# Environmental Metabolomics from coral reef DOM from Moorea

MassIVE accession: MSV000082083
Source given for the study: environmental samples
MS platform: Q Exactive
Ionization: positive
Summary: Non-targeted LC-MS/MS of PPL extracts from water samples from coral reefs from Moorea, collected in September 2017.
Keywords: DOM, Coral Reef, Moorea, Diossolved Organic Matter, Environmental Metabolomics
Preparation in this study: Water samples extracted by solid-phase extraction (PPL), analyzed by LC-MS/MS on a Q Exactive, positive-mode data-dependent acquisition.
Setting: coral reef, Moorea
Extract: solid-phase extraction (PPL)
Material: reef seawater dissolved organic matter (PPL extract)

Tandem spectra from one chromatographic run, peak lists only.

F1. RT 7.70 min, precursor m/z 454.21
285.149	512
299.128	628
313.143	657
317.139	463
327.122	474
327.159	614
341.139	529
341.176	769
345.133	597
359.149	994
359.187	733
369.171	456
373.164	560
377.158	737
387.138	644
387.185	766
401.201	604
405.147	764
405.193	545
419.158	696
419.217	999
437.173	789

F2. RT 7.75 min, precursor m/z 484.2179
177.091	460
271.133	431
287.128	445
301.143	445
329.139	571
339.122	424
339.159	410
343.154	561
357.133	520
357.169	455
371.149	510
371.188	662
375.142	639
389.157	999
407.168	408
417.147	884
421.184	518
435.159	859
447.349	456
449.173	854
467.188	446
484.224	617

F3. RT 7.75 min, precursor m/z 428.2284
241.123	419
255.139	452
273.113	415
273.148	513
283.133	458
287.164	474
301.143	608
315.159	739
319.154	449
333.133	475
333.170	881
343.154	439
347.149	435
351.144	492
361.165	959
364.176	856
375.181	482
379.137	658
379.176	999
393.195	863
396.205	613
428.229	455

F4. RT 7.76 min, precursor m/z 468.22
95.086	334
109.065	365
134.096	420
253.123	376
285.147	396
295.133	487
299.128	388
309.148	365
313.144	449
331.154	367
341.139	568
355.153	682
355.191	352
359.149	537
373.165	802
387.180	366
391.176	493
401.155	668
405.191	393
419.169	999
433.182	879
451.196	779

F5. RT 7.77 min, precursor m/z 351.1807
119.086	513
133.101	481
145.101	495
171.117	605
185.132	553
213.127	663
217.123	477
227.143	660
231.139	576
241.123	514
245.117	491
245.153	527
255.138	676
259.133	538
273.112	485
273.148	943
287.165	695
291.159	475
305.174	512
315.158	499
333.169	962
351.180	999

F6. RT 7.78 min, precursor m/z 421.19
95.086	84
121.102	86
133.102	98
145.102	108
173.097	78
191.107	89
192.138	113
195.118	95
255.139	104
269.118	102
269.154	89
283.134	98
297.149	96
301.144	92
311.165	82
325.144	106
329.140	97
343.156	128
371.150	104
389.162	95
403.172	172
421.186	999

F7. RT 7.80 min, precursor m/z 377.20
133.101	367
145.102	370
157.101	405
171.117	472
186.222	463
211.112	544
215.107	447
271.134	419
271.169	376
281.154	485
285.118	460
285.150	411
299.128	448
299.164	636
317.139	385
327.160	432
331.154	411
341.175	395
345.135	451
359.148	365
359.186	410
377.197	999

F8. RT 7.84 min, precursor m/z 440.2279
229.123	427
267.139	420
271.133	480
285.149	631
299.165	641
303.123	435
313.144	626
327.159	720
331.155	480
345.133	539
345.171	966
355.154	451
359.186	528
363.142	530
373.165	955
387.180	575
391.129	473
391.180	989
405.194	999
423.162	470
423.212	653
440.222	490

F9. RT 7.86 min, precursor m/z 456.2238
131.071	568
145.101	401
157.101	424
215.108	413
283.133	513
287.128	458
297.112	422
301.143	537
311.128	543
315.160	433
329.138	823
343.154	599
347.149	492
361.165	727
371.147	486
375.181	416
379.176	507
389.158	858
393.195	403
407.170	999
421.186	762
439.201	441

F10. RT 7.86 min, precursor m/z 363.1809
119.086	247
157.101	368
159.117	249
161.096	261
173.096	248
211.112	259
215.107	300
225.128	275
229.123	244
239.144	270
243.137	288
257.154	311
267.138	277
271.133	266
272.159	268
285.149	581
299.165	334
303.159	330
317.175	318
331.155	378
345.170	639
363.180	999

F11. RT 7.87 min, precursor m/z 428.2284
115.076	667
245.118	424
255.138	428
259.133	438
273.149	478
283.133	433
287.165	453
301.143	691
315.159	739
319.118	450
319.154	515
333.132	527
333.170	803
347.149	425
351.145	466
361.165	999
375.182	500
379.137	604
379.176	998
393.152	405
393.195	738
411.157	411

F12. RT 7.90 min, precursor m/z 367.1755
107.086	318
119.085	262
133.101	260
135.081	283
145.101	301
187.112	402
201.128	294
203.106	270
215.107	343
229.122	445
243.138	366
257.118	374
271.133	410
275.128	361
289.143	496
303.159	257
307.155	284
317.138	338
335.150	380
349.165	329
350.167	393
367.176	999

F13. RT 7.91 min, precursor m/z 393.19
157.101	389
159.117	355
187.111	371
199.112	352
213.128	461
227.108	382
227.143	385
241.123	450
255.138	549
269.154	373
283.133	342
297.149	539
301.107	351
301.143	468
315.159	717
329.175	384
333.170	377
343.155	517
347.186	640
361.166	450
375.180	509
393.191	999

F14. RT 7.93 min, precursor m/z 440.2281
225.128	371
257.117	407
267.138	423
271.133	376
285.148	486
295.133	343
299.128	388
299.164	524
313.143	588
317.138	364
327.159	607
331.154	538
345.170	847
359.185	497
363.146	427
363.182	452
373.165	809
377.200	483
391.128	452
391.180	999
405.192	994
423.208	698

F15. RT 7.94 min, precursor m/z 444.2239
109.065	471
173.096	488
181.086	470
215.108	590
243.103	453
257.117	516
271.134	471
275.128	505
289.146	444
299.127	569
317.139	802
331.154	595
335.149	801
345.133	561
349.165	656
353.160	437
359.148	476
363.143	569
367.177	620
377.159	966
395.173	999
409.187	602

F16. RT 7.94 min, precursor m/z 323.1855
119.086	449
133.101	476
145.101	726
157.101	706
159.117	686
171.117	482
185.097	468
185.133	879
189.091	502
199.148	539
203.107	500
227.143	943
231.102	999
245.117	632
245.154	854
255.138	748
259.170	468
273.149	821
287.164	651
291.159	463
305.175	657
323.185	677

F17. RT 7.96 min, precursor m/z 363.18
145.101	240
157.101	249
173.096	266
183.116	239
197.133	272
215.107	251
225.128	300
229.123	279
239.144	258
243.139	264
257.117	239
257.154	314
267.139	239
271.133	278
271.169	283
285.149	415
299.164	300
303.159	388
317.175	312
331.154	358
345.170	477
363.180	999

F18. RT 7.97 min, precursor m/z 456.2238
241.123	362
259.133	326
269.117	415
283.133	528
301.144	542
315.122	385
315.159	417
319.154	378
329.138	479
343.154	494
347.149	523
357.133	388
361.165	760
375.143	370
379.177	407
389.157	689
389.198	322
393.196	356
403.170	392
407.171	999
421.182	758
447.348	380

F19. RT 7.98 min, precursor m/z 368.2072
217.122	225
227.107	279
227.143	240
231.138	252
245.117	291
245.154	293
255.139	243
259.133	558
273.112	223
273.149	536
277.143	624
287.164	342
291.159	393
301.143	509
305.138	430
305.175	468
315.159	256
319.118	304
319.154	731
333.170	999
351.143	470
351.181	902

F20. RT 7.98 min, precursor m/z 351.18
81.070	421
119.086	460
145.101	451
157.101	453
159.117	522
171.117	556
185.133	531
187.112	490
199.112	461
203.107	520
213.128	532
227.142	486
231.102	494
231.138	542
245.154	546
255.138	568
259.133	540
273.149	953
301.143	831
319.154	682
333.170	753
351.182	999

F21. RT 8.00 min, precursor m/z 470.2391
215.107	468
255.139	438
283.133	522
301.144	464
315.158	654
325.144	440
343.154	731
347.148	444
357.169	702
361.167	579
375.141	569
375.183	999
385.164	543
389.161	430
393.148	444
393.199	517
403.178	978
417.189	435
421.145	472
421.194	915
435.206	916
447.349	440

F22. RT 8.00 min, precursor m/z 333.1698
131.086	169
145.101	175
157.101	206
171.117	273
185.133	224
199.112	215
199.148	196
213.091	182
213.127	220
227.143	250
241.122	203
245.154	210
255.139	283
259.132	177
269.154	195
273.113	199
273.149	286
287.164	401
301.144	237
315.159	342
315.196	199
333.169	999

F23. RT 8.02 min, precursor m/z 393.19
119.086	225
135.081	241
145.101	293
157.101	245
171.117	250
173.096	271
215.108	250
227.107	222
255.102	222
255.139	337
283.133	280
287.164	229
297.149	369
301.143	307
315.159	467
329.174	233
333.169	328
343.154	304
347.186	230
361.165	349
375.182	334
393.190	999

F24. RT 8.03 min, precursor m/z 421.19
105.070	118
119.085	144
121.101	126
123.080	138
133.101	120
171.117	122
201.092	122
227.107	119
241.123	169
255.138	142
269.117	118
283.133	177
301.143	175
311.128	127
325.144	170
329.139	144
343.155	185
361.165	125
371.149	166
389.159	160
403.175	122
421.188	999

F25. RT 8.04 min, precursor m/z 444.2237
100.112	591
229.122	416
243.102	416
257.117	535
271.133	638
275.128	470
285.113	423
289.144	568
299.128	468
303.122	419
317.138	871
331.154	529
335.149	807
345.133	471
349.165	852
359.149	480
363.143	604
367.175	794
377.158	999
395.172	973
409.187	696
426.249	455

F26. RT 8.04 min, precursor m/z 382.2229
125.060	70
139.075	69
147.117	89
161.133	60
193.122	49
195.138	68
217.122	67
245.117	56
255.175	61
273.185	200
283.169	75
291.195	168
301.179	235
305.138	90
319.190	188
329.175	68
333.133	45
333.170	67
347.151	49
347.186	999
365.159	63
365.197	553

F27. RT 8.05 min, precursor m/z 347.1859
81.070	176
107.086	249
119.086	211
133.101	214
137.096	228
147.117	185
157.101	234
159.117	194
171.117	255
185.097	197
199.112	201
227.107	255
241.123	282
269.154	269
287.128	263
287.160	270
301.143	192
301.180	268
311.164	186
315.160	255
329.175	440
347.186	999

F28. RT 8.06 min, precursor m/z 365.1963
81.070	349
145.101	280
157.101	327
159.117	301
171.117	313
199.112	326
217.123	386
227.107	404
245.117	357
259.133	291
269.154	413
273.114	346
273.183	282
287.128	327
287.164	396
301.180	494
305.139	330
315.159	356
319.191	337
333.170	362
347.186	999
365.197	489

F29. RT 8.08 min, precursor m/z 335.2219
107.086	668
119.086	637
133.101	589
145.101	694
157.102	685
159.117	696
171.117	723
173.097	583
173.133	675
187.112	668
201.128	609
215.107	679
229.123	791
243.138	802
257.117	661
257.154	765
275.128	660
275.163	673
285.149	578
303.128	592
317.175	936
317.212	999

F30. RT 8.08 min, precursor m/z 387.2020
83.049	187
97.065	71
111.044	891
115.076	201
129.055	353
143.071	184
161.081	114
169.086	202
201.112	999
227.128	132
387.205	202

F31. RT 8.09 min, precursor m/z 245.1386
83.049	282
85.029	42
95.086	77
101.060	498
111.044	999
123.081	41
129.055	545
141.091	41
147.065	144
157.101	40
163.076	138
169.086	187
185.097	41
187.097	282
245.138	650

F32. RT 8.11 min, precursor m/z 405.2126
83.049	96
101.060	90
111.044	577
115.075	107
129.055	234
143.070	120
161.081	77
169.086	121
187.097	131
201.112	999
227.127	43
245.139	452
387.203	87

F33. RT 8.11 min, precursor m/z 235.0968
81.034	49
95.049	176
105.070	37
109.029	62
111.044	28
119.086	83
123.044	175
129.070	32
133.065	93
147.081	119
157.065	22
161.060	263
175.076	201
175.111	23
177.055	22
189.091	30
203.070	63
204.078	147
205.050	41
217.087	32
220.073	36
235.097	999

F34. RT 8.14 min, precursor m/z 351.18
95.086	532
119.086	440
145.101	439
159.117	480
171.117	447
185.133	480
203.107	557
213.128	495
227.144	543
241.123	577
245.154	544
255.139	505
259.135	534
273.149	932
287.165	434
287.201	492
291.159	457
315.196	509
319.154	658
333.169	655
333.206	464
351.180	999

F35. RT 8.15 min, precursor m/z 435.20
93.070	780
107.086	647
109.065	690
119.086	830
121.101	674
123.081	667
133.101	654
189.092	627
199.112	614
237.129	638
241.123	695
255.138	834
269.118	634
279.138	625
297.148	927
325.144	782
329.175	645
339.159	618
357.171	673
385.162	936
403.177	999
417.188	841

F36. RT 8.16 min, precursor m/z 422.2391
83.049	52
101.060	59
111.044	442
115.075	89
129.055	156
143.070	115
161.081	59
169.086	88
187.097	145
201.112	999
245.138	359
387.202	156

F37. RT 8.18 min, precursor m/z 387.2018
83.049	186
97.065	62
111.044	886
115.076	196
129.055	345
143.071	186
161.081	114
169.086	211
201.112	999
227.128	124
387.203	206

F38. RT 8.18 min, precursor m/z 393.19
107.086	405
143.086	415
145.101	419
157.101	579
171.117	404
187.113	488
199.112	455
227.108	524
237.129	404
255.138	636
269.154	547
273.148	472
283.133	506
287.165	606
297.149	607
301.144	589
315.159	741
333.171	447
343.155	567
361.165	850
375.180	604
393.194	999

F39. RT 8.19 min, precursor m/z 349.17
119.086	578
145.101	599
157.102	689
173.096	489
197.133	488
201.128	596
211.113	579
215.108	512
225.128	514
229.122	854
243.139	821
257.117	542
257.155	595
271.133	999
271.169	642
285.149	494
285.185	612
289.144	604
303.159	518
317.139	621
331.153	736
331.191	665

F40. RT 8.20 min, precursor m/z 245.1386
83.049	224
85.029	49
93.070	60
95.086	68
101.060	502
111.044	999
123.080	44
125.096	41
129.055	592
135.081	58
143.085	42
147.065	156
157.101	97
169.086	186
171.117	61
185.096	98
185.132	75
187.097	346
199.111	44
203.107	321
217.121	44
245.137	684

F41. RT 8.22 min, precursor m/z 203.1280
83.086	999
93.070	58
111.081	795
121.065	51
125.096	49
129.091	63
139.075	396
143.107	165
157.086	403
171.102	42
189.112	700

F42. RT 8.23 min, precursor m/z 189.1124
83.086	999
93.070	50
111.081	640
121.065	44
129.091	64
139.076	266
143.107	102
157.086	280
189.112	289

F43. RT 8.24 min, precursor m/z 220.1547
83.086	275
111.081	305
139.075	193
143.107	91
157.086	204
189.112	999
203.128	67

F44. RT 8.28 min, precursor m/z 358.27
107.086	112
109.101	86
133.102	86
189.091	83
191.107	159
203.107	121
231.102	104
245.154	82
249.112	118
259.097	102
263.128	198
263.164	89
281.139	178
291.122	127
291.159	89
295.153	93
309.133	202
309.169	94
323.148	121
323.186	92
341.158	104
358.275	999

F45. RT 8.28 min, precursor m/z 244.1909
81.070	57
83.086	71
93.070	59
107.086	56
121.101	42
149.133	261
159.117	50
166.159	195
167.143	136
177.128	41
184.170	51
194.154	42
212.165	999

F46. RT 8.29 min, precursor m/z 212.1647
81.070	301
83.086	365
88.953	137
93.070	340
95.049	130
95.086	209
97.065	178
100.075	83
107.086	255
109.101	110
111.080	131
114.091	102
121.101	104
135.117	387
149.133	531
153.128	395
166.159	806
167.143	189
171.138	82
180.111	329
184.170	100
212.165	999

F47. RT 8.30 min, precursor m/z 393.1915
107.086	349
133.101	343
145.101	355
157.101	361
171.117	417
185.096	339
199.111	462
213.127	428
227.108	379
241.123	424
255.139	589
269.154	415
283.134	396
287.164	364
297.149	394
301.144	543
315.159	669
333.171	399
343.154	465
357.170	332
375.181	392
393.190	999

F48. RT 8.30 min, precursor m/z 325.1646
95.086	511
99.081	494
107.086	595
119.086	565
121.101	503
133.101	603
145.101	483
149.097	519
159.117	608
163.076	856
173.096	733
187.112	805
191.107	515
205.123	999
215.107	656
219.138	502
229.123	470
233.118	922
247.134	835
265.144	499
275.128	511
293.139	808

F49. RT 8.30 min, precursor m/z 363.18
145.102	198
157.101	217
183.117	208
187.112	206
197.133	242
215.106	220
225.128	202
229.123	284
239.144	242
243.138	295
257.154	307
267.138	194
271.133	212
285.149	474
299.164	195
303.122	194
303.159	326
313.143	281
317.174	228
331.155	411
345.170	523
363.180	999

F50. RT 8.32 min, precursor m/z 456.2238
119.086	356
133.101	377
241.124	449
255.138	404
283.133	661
287.128	537
301.143	543
315.122	398
315.159	409
329.138	560
343.154	619
343.191	417
347.149	574
357.133	353
361.165	662
375.142	364
379.178	547
389.156	717
389.205	389
393.190	509
407.169	999
421.180	754

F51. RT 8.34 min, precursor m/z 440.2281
119.086	349
211.113	327
225.129	342
243.138	323
267.138	390
271.133	425
281.154	313
285.149	559
299.164	380
303.159	391
313.144	591
327.159	522
331.155	486
345.170	793
363.181	611
373.164	826
377.200	311
387.178	369
391.136	348
391.178	999
405.192	859
423.207	512

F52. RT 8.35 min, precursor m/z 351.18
133.101	460
135.081	441
145.101	528
157.102	567
159.117	464
161.133	589
171.117	575
185.133	648
213.128	656
227.143	538
231.138	469
241.123	542
245.154	442
255.138	543
273.148	781
287.164	490
291.159	649
301.144	853
315.159	443
319.154	623
333.170	865
351.180	999

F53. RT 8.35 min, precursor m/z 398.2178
215.107	284
229.123	313
243.138	366
247.133	400
257.154	317
261.149	332
271.133	369
285.149	443
289.144	400
303.159	610
313.143	317
317.175	351
321.133	297
321.170	611
331.154	761
335.186	455
345.170	304
349.127	403
349.165	999
363.180	771
381.151	335
381.192	687

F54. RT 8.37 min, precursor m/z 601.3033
242.142	63
279.094	123
333.183	55
464.218	114
479.242	999
601.308	145

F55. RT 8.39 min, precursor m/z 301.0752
81.070	55
95.086	60
105.070	48
119.086	53
121.101	47
133.101	56
145.102	51
149.096	53
159.118	52
163.112	48
171.116	56
173.096	66
191.107	117
195.117	53
199.112	53
209.133	50
213.127	54
237.165	56
241.123	88
255.138	55
283.133	73
301.075	999

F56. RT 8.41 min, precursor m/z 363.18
107.086	273
121.101	285
133.101	280
149.096	276
157.101	279
159.117	277
179.107	405
204.110	385
235.169	399
243.138	336
250.116	363
257.154	305
271.134	329
282.141	487
285.148	443
299.163	286
303.159	313
313.143	316
317.175	306
331.154	373
345.169	535
363.181	999

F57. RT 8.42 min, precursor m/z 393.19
81.070	322
107.086	284
157.101	387
171.117	326
185.097	266
199.112	320
213.128	323
227.108	288
241.123	336
255.138	373
269.154	324
273.149	339
283.133	376
287.164	339
297.149	347
301.144	313
315.158	472
333.169	330
343.155	367
361.165	405
375.179	458
393.190	999

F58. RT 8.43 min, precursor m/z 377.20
143.085	274
145.101	243
159.117	245
171.117	317
183.117	264
197.133	240
211.113	241
239.144	249
257.154	310
271.166	248
281.154	338
285.148	266
299.128	238
299.164	579
317.139	289
317.175	250
327.159	387
331.191	236
341.175	316
345.171	304
359.188	525
377.195	999

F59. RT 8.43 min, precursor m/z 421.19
81.070	587
95.049	562
95.086	579
105.070	643
107.086	659
119.086	720
121.101	543
133.101	579
145.102	569
157.102	555
161.096	597
187.112	540
241.123	592
255.139	610
269.154	606
283.133	743
283.170	633
329.138	695
343.153	836
361.165	747
389.154	999
389.198	687

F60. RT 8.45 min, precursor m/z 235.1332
95.086	58
105.070	80
119.086	82
123.081	48
125.024	100
133.065	65
133.101	83
147.081	120
147.117	74
157.102	72
161.043	51
161.060	76
161.096	108
161.133	53
175.058	53
175.076	121
175.112	194
179.070	521
203.071	62
203.106	99
217.123	62
235.133	999

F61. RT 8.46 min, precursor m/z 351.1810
107.086	514
119.086	464
121.101	717
145.101	572
157.101	450
159.117	536
171.117	653
185.133	560
199.111	515
203.107	482
213.128	623
227.143	524
231.102	555
231.138	603
245.154	545
255.138	486
273.149	853
291.159	460
301.144	738
319.154	949
333.170	799
351.180	999

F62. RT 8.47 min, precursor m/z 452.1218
138.128	999
225.197	66
226.200	54
227.203	58
288.232	65
290.248	215
297.149	45
343.155	48
357.171	80
375.181	41
385.164	61
403.177	95
417.187	69
435.203	65
452.122	801

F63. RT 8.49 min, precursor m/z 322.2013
83.049	55
119.086	87
187.112	60
189.128	46
203.143	49
227.143	62
241.159	67
249.149	173
267.159	41
269.154	53
287.164	999
305.174	267
322.202	137
